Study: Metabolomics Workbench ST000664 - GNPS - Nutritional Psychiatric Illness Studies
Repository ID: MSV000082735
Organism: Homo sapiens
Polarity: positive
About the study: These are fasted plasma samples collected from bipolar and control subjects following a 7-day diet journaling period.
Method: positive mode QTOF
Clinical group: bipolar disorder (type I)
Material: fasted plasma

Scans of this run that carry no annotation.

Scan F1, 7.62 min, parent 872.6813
814.6285 = 100; 872.6745 = 23; 184.0739 = 11

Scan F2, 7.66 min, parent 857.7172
799.6624 = 100; 184.0735 = 18; 857.7076 = 13; 195.0361 = 4

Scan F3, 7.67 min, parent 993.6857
799.6633 = 100; 993.6920 = 23; 184.0733 = 13

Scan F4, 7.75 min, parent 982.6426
788.6492 = 100; 184.0732 = 12; 787.6661 = 9; 924.6771 = 2

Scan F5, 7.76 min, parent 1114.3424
813.6680 = 100; 809.6501 = 68; 787.7155 = 45; 184.0725 = 31; 821.6276 = 31; 800.6735 = 27; 835.6618 = 22; 59.0618 = 19; 835.7128 = 14; 822.6714 = 14; 810.6577 = 14; 788.6628 = 14; 823.6736 = 9; 799.6777 = 9; 790.5961 = 9; 495.4995 = 7; 185.0811 = 7; 836.5902 = 5

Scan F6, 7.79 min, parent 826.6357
808.6591 = 100; 646.6110 = 37; 184.0735 = 31; 628.5969 = 28; 264.2673 = 13; 616.5981 = 9; 767.5453 = 8; 630.6122 = 8; 814.6764 = 5; 768.5905 = 5; 185.0785 = 4; 783.5225 = 3; 815.6998 = 2; 282.2813 = 2; 664.6298 = 2; 768.5652 = 2

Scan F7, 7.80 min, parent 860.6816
802.6287 = 100; 184.0733 = 15; 860.6929 = 7; 830.6318 = 3; 787.6720 = 3; 801.6771 = 3

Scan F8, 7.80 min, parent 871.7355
813.6790 = 100; 184.0739 = 18; 871.7337 = 13

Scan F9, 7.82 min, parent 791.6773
791.6697 = 100; 184.0739 = 22; 185.0767 = 7; 186.0776 = 6; 787.6636 = 3; 606.5426 = 3; 733.5726 = 2; 773.6661 = 2; 187.0819 = 2; 125.0022 = 1; 733.5956 = 1; 789.1645 = 1

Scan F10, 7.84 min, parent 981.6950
787.6650 = 100; 981.6936 = 20; 184.0731 = 14

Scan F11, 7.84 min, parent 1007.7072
813.6822 = 100; 1007.7097 = 19; 184.0736 = 12

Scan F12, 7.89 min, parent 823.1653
809.6462 = 100; 810.6487 = 94; 184.0727 = 63; 750.5742 = 27; 776.5869 = 26; 751.5750 = 20; 777.5915 = 19; 626.5814 = 13; 652.5947 = 13; 653.5977 = 13; 764.5983 = 10; 627.5887 = 9; 763.5701 = 6; 813.6691 = 6; 814.6767 = 5; 639.5881 = 4; 763.5983 = 3; 185.0759 = 3

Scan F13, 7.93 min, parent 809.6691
750.5752 = 100; 626.5826 = 53; 184.0731 = 4; 807.0493 = 3

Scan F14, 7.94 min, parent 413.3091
413.3119 = 100; 293.0023 = 52; 232.9835 = 46; 404.3036 = 28; 162.9454 = 15; 250.9935 = 13; 311.0164 = 10; 148.8898 = 8; 264.2666 = 8; 184.0696 = 5; 217.0187 = 5; 353.0643 = 4; 222.0210 = 4; 295.1988 = 4; 146.8725 = 3; 136.9255 = 3; 353.0252 = 2; 180.9555 = 2

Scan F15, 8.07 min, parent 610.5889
575.5034 = 100; 313.2759 = 25; 339.2876 = 23; 337.2714 = 16; 59.0635 = 14; 311.2582 = 8; 593.5146 = 8; 534.5600 = 6; 400.9941 = 3; 311.2781 = 3; 221.0736 = 2

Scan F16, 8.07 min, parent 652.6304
652.6317 = 100; 59.0631 = 13; 355.2905 = 8; 634.6070 = 7; 381.3027 = 7; 617.5422 = 7; 576.5718 = 5; 547.4773 = 4; 435.3571 = 4; 379.2869 = 3; 407.3144 = 3; 409.3296 = 3; 407.3025 = 3; 519.4445 = 2; 635.3836 = 2; 635.5402 = 2; 616.6003 = 1; 339.2839 = 1

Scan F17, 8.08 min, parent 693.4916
633.4739 = 100; 321.2112 = 47; 377.2333 = 14; 339.2195 = 14; 295.1957 = 13; 576.5871 = 5; 594.5889 = 5; 59.0620 = 4; 437.3146 = 3; 313.2074 = 2

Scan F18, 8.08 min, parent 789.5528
184.0738 = 100; 195.0365 = 50; 789.5535 = 11; 185.0766 = 10; 116.9697 = 3; 186.0786 = 3

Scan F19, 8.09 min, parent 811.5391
617.5089 = 100; 184.0734 = 97; 793.6718 = 81; 811.5376 = 41; 217.0177 = 41; 631.6210 = 29; 752.5849 = 16; 262.2505 = 9; 264.2706 = 6; 185.0755 = 6; 628.5909 = 6; 649.6256 = 5; 809.0715 = 5; 752.6105 = 5; 751.5419 = 5; 801.7026 = 4; 263.2584 = 4; 613.6146 = 4

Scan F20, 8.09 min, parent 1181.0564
612.5541 = 100; 577.5187 = 79; 551.5024 = 70; 586.5397 = 27; 313.2742 = 24; 339.2899 = 20; 1181.0591 = 19; 595.5291 = 18; 569.5179 = 7; 1163.8300 = 5; 802.6902 = 5; 369.3506 = 3; 801.7043 = 2

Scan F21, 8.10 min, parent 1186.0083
617.5120 = 100; 591.4939 = 39; 1186.0082 = 31

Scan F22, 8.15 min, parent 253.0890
195.0370 = 100; 116.9686 = 64; 59.0633 = 43; 253.0927 = 10; 134.9792 = 5; 88.9375 = 3; 152.9901 = 2

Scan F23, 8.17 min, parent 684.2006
684.1992 = 100; 429.0873 = 25; 341.0175 = 16; 355.0695 = 12; 221.0846 = 5; 281.0513 = 3; 400.9836 = 2; 359.0236 = 2; 207.0307 = 2; 147.0660 = 1; 266.9971 = 1; 295.1021 = 1; 489.0514 = 1; 73.0502 = 1; 324.9881 = 1; 445.1168 = 1; 475.0125 = 1; 681.9796 = 1

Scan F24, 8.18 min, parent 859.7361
801.6813 = 100; 184.0735 = 17; 859.7290 = 17

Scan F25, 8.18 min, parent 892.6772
892.6700 = 100; 834.5967 = 24; 184.0734 = 11; 810.6606 = 1; 834.6754 = 1; 810.6353 = 1; 833.5825 = 1; 832.6395 = 1; 807.6718 = 1

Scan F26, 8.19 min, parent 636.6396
636.6404 = 100; 601.5163 = 26; 618.6118 = 16; 339.2921 = 15; 59.0630 = 14; 337.2792 = 10; 578.5908 = 8; 619.5272 = 5; 313.2758 = 3; 264.2640 = 2; 264.2813 = 1; 337.2584 = 1; 282.2917 = 1; 135.1165 = 1; 83.0865 = 1; 341.3149 = 1

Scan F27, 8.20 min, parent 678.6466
678.6505 = 100; 59.0626 = 15; 602.5973 = 5; 381.3031 = 5; 407.3121 = 5; 660.6187 = 4; 379.2790 = 3; 262.2544 = 2; 263.2453 = 2; 573.4839 = 2; 643.5623 = 2; 580.5377 = 2; 602.6349 = 1; 261.2295 = 1; 280.2632 = 1; 602.5613 = 1; 584.5709 = 1; 573.5105 = 1

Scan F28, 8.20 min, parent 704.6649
704.6608 = 100; 59.0632 = 13; 628.6028 = 5; 184.0736 = 4; 646.5996 = 2; 669.5938 = 2; 262.2481 = 1; 185.0840 = 1; 628.6415 = 1

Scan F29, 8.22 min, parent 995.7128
801.6824 = 100; 995.7100 = 23; 184.0737 = 12

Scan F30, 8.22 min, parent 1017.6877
823.6656 = 100; 1017.6887 = 15; 764.5880 = 14; 1000.7580 = 3

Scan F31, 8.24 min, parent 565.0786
371.0544 = 100; 195.0359 = 24; 329.0064 = 13; 565.0823 = 9; 310.9957 = 5; 353.0410 = 4; 268.9478 = 2; 116.9686 = 2

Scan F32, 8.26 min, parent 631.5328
631.5266 = 100; 100.1133 = 12; 101.1186 = 2; 253.0853 = 2; 629.5114 = 1; 613.6179 = 1; 195.0325 = 1; 445.3809 = 1; 267.2883 = 1; 266.2890 = 1; 83.0870 = 1

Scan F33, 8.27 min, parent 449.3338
449.3395 = 100; 59.0632 = 93; 195.0378 = 60; 420.3285 = 58; 255.1043 = 28; 364.9046 = 25; 253.0863 = 24; 197.0407 = 18; 419.3352 = 13; 389.1124 = 13; 359.2035 = 12; 116.9720 = 12; 196.0377 = 11; 419.2991 = 9; 419.8180 = 4; 410.3323 = 4; 254.0803 = 3

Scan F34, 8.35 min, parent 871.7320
813.6799 = 100; 871.7317 = 19; 184.0734 = 16; 812.6102 = 2

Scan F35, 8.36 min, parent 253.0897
195.0364 = 100; 116.9685 = 70; 59.0630 = 43; 253.0894 = 12; 134.9796 = 6; 114.9523 = 3; 88.9377 = 2; 152.9888 = 2

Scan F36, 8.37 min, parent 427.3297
427.3255 = 100; 418.3200 = 22; 162.9470 = 11; 264.2655 = 7; 418.8136 = 4; 222.0209 = 3; 406.3382 = 3; 240.0265 = 2; 184.0735 = 2; 308.2210 = 2; 232.9849 = 2; 118.9204 = 2; 136.9296 = 2; 104.1081 = 2; 180.9535 = 2; 418.2954 = 1; 424.3504 = 1; 243.1470 = 1

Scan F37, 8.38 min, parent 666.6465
666.6433 = 100; 648.6218 = 27; 631.5696 = 13; 369.3409 = 8; 59.0627 = 8; 649.5597 = 6; 337.2753 = 6; 311.2967 = 6; 630.6196 = 4; 606.9645 = 3; 262.2458 = 3; 264.2671 = 3; 649.5395 = 2; 561.4916 = 2; 262.2575 = 2; 300.2926 = 2; 542.9927 = 2; 369.3728 = 1

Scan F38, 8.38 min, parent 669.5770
669.5712 = 100; 59.0638 = 27

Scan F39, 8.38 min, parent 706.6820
706.6821 = 100; 59.0635 = 10; 184.0744 = 10; 648.6165 = 6; 647.0274 = 6; 512.4390 = 6; 591.5640 = 5; 647.5355 = 3; 689.5337 = 1; 601.5075 = 1

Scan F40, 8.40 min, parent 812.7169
794.6858 = 100; 632.6332 = 50; 264.2695 = 24; 614.6225 = 14; 650.6432 = 7; 184.0742 = 4; 616.6395 = 3; 282.2795 = 3; 602.6208 = 2

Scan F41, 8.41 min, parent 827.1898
815.6971 = 100; 816.7080 = 79; 184.0733 = 63; 827.1860 = 28; 778.6119 = 22; 779.6143 = 20; 654.6182 = 15; 655.6186 = 10; 778.5842 = 10; 797.6830 = 8; 632.6270 = 7; 614.6367 = 4; 798.7197 = 4; 816.6426 = 3; 817.6956 = 3; 778.6411 = 3; 124.9996 = 2

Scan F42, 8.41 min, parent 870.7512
870.7441 = 100; 812.6035 = 34; 794.6865 = 12; 632.6366 = 7; 184.0736 = 4; 59.0636 = 2; 650.6412 = 2; 264.2668 = 2; 816.7095 = 2; 852.7225 = 2; 812.6819 = 2; 838.6677 = 1; 614.6078 = 1; 837.6820 = 1; 811.5928 = 1

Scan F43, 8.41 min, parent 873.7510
815.6971 = 100; 184.0733 = 17; 873.7485 = 15

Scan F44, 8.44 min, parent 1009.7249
815.6986 = 100; 1009.7260 = 24; 184.0737 = 12

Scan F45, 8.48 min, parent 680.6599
680.6627 = 100; 663.4523 = 52; 607.3928 = 18; 59.0630 = 14; 547.4738 = 14; 409.3316 = 14; 495.2669 = 13; 551.3263 = 11; 662.6360 = 9; 621.5364 = 5; 383.3175 = 5; 662.5408 = 4; 381.2986 = 3; 264.2677 = 2; 604.6014 = 2; 575.4932 = 1; 512.2343 = 1; 439.2115 = 1

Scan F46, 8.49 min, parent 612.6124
577.5179 = 100; 339.2892 = 59; 313.2733 = 51; 264.2706 = 21; 580.5493 = 7; 595.5248 = 4; 577.5784 = 2

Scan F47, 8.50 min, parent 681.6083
681.6018 = 100; 59.0631 = 14; 341.3033 = 12; 664.4534 = 12; 576.4996 = 4; 608.3862 = 4; 548.4805 = 4; 410.3353 = 3; 397.3328 = 2; 382.3010 = 2; 409.3305 = 2; 267.2706 = 2; 415.3319 = 2; 381.2941 = 2; 552.3284 = 2; 605.5941 = 2; 436.3428 = 2; 679.4847 = 2

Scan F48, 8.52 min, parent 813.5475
184.0735 = 100; 619.5250 = 83; 217.0176 = 53; 795.6763 = 37; 813.5364 = 21; 633.6339 = 10; 264.2682 = 4; 265.2718 = 3; 632.6335 = 2; 615.6240 = 2

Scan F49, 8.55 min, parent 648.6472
630.6175 = 100; 264.2692 = 48; 612.6066 = 13; 282.2798 = 8; 252.2686 = 4; 600.6071 = 3

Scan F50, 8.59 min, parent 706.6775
706.6813 = 100; 59.0634 = 12; 630.6212 = 5; 573.4893 = 4; 409.3311 = 3; 435.3494 = 3; 704.4016 = 1; 648.6320 = 1; 621.5391 = 1; 607.6174 = 1; 184.0726 = 1; 264.2695 = 1; 689.5914 = 1; 407.3123 = 1; 671.5645 = 1; 689.5629 = 1

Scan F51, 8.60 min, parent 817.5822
184.0740 = 100; 195.0364 = 64; 817.5938 = 22; 185.0764 = 18; 186.0793 = 6; 759.5694 = 6; 799.6975 = 4; 116.9690 = 3; 815.0773 = 2

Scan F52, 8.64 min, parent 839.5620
645.5391 = 100; 217.0185 = 37; 780.6165 = 36; 656.6171 = 15; 184.0738 = 5; 779.6155 = 4; 655.6130 = 3; 781.5674 = 3; 645.5994 = 3; 774.5506 = 2

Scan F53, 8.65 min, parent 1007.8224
990.7878 = 100; 282.2803 = 77; 611.5388 = 37; 813.6852 = 28; 310.3105 = 21; 722.5128 = 14; 583.5104 = 10; 411.0455 = 10; 813.6103 = 6; 253.0923 = 5; 184.0723 = 4; 217.0174 = 4; 905.7249 = 4; 947.6486 = 4; 837.6862 = 4; 837.6553 = 4; 813.6368 = 3; 922.6546 = 3

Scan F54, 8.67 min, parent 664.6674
664.6686 = 100; 59.0630 = 16; 646.6378 = 11; 629.5410 = 3; 606.6119 = 3; 647.5474 = 3; 278.2861 = 2; 279.2877 = 2; 628.6387 = 1; 266.2834 = 1; 280.2869 = 1; 496.2648 = 1; 628.6121 = 1; 440.2056 = 1; 588.6072 = 1; 369.3581 = 1; 365.3096 = 1; 552.3401 = 1

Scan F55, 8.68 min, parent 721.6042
721.6011 = 100; 59.0625 = 16; 661.5072 = 14; 321.2099 = 11; 580.5353 = 10; 377.2377 = 2; 604.6068 = 2; 323.2269 = 2; 663.5189 = 2; 451.2085 = 2; 645.6281 = 2; 341.2340 = 1; 195.0420 = 1; 339.2183 = 1; 451.2304 = 1; 395.2527 = 1; 579.5255 = 1; 184.0762 = 1

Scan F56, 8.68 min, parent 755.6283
695.5117 = 100; 635.5014 = 76; 59.0631 = 58; 670.5980 = 43; 323.2267 = 24; 696.5318 = 21; 453.3596 = 13; 580.5450 = 12; 482.4069 = 11; 566.5095 = 10; 184.0696 = 10; 397.3242 = 9; 697.5663 = 9; 660.3785 = 9; 697.5221 = 8; 670.6334 = 7; 295.1956 = 7; 640.5888 = 7

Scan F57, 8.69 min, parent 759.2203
759.2209 = 100; 371.0546 = 28; 184.0731 = 14; 565.0815 = 10; 281.0525 = 8; 504.1060 = 8; 282.0510 = 7; 430.0874 = 6; 341.0195 = 4; 429.0909 = 4; 503.1089 = 4; 415.0359 = 3; 342.0202 = 3; 355.0714 = 3; 221.0839 = 2; 416.0388 = 2; 195.0364 = 2; 356.0740 = 2

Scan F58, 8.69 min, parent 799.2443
411.0456 = 100; 217.0178 = 56; 605.0737 = 28; 799.2452 = 25; 587.0585 = 6; 393.0344 = 3; 59.0630 = 3; 184.0747 = 3

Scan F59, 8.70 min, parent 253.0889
195.0370 = 100; 116.9686 = 69; 59.0636 = 39; 253.0912 = 11; 134.9784 = 5; 88.9386 = 3; 152.9899 = 2; 114.9528 = 2

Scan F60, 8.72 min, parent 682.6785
682.6805 = 100; 59.0627 = 24; 647.5803 = 12; 619.6138 = 3; 665.4542 = 3; 624.6195 = 3; 497.2648 = 2; 553.3339 = 2; 664.6057 = 1; 369.3556 = 1; 609.3928 = 1; 577.5205 = 1; 523.4682 = 1; 497.2911 = 1; 488.9483 = 1; 606.6210 = 1
